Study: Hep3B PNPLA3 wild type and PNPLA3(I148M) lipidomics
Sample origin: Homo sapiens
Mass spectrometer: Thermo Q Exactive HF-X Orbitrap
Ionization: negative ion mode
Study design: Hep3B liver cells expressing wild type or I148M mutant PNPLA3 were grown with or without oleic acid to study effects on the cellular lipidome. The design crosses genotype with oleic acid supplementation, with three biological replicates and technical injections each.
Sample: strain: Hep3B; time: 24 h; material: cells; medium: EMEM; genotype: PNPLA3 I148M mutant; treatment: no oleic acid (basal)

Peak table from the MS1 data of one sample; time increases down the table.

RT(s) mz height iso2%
1290 234.9291 8.6e4 -
1290 364.8788 4.2e4 -
1291 703.5907 3.8e4 -
1292 439.4154 3.0e5 -
1292 495.4781 2.7e5 -
1292 537.5250 2.6e5 -
1292 425.3999 2.6e5 -
1292 523.5093 2.5e5 -
1292 677.6816 2.2e5 -
1292 484.9996 2.1e5 -
1292 551.5408 1.9e5 -
1292 397.3684 1.9e5 -
1292 565.5564 1.8e5 -
1292 241.9958 1.8e5 -
1292 663.6663 1.7e5 -
1292 325.1841 1.6e5 -
1292 621.6189 1.6e5 -
1292 579.5718 1.5e5 -
1292 649.6504 1.5e5 -
1292 593.5877 1.4e5 -
1292 691.6971 1.4e5 -
1292 705.7128 1.3e5 -
1292 635.6347 1.3e5 -
1292 510.4970 1.2e5 -
1292 339.1998 1.0e5 -
1292 719.7288 9.5e4 -
1292 1011.8705 9.3e4 -
1292 559.4397 8.4e4 -
1292 498.1529 8.3e4 -
1292 486.9964 7.8e4 -
1292 531.4081 7.7e4 -
1292 218.8775 7.2e4 -
1292 761.7754 6.4e4 -
1292 739.7178 6.2e4 -
1292 242.9945 5.8e4 -
1292 961.9019 5.0e4 -
1292 469.4259 5.0e4 -
1292 767.7499 4.8e4 -
1292 312.1718 4.7e4 -
1292 615.5030 4.5e4 -
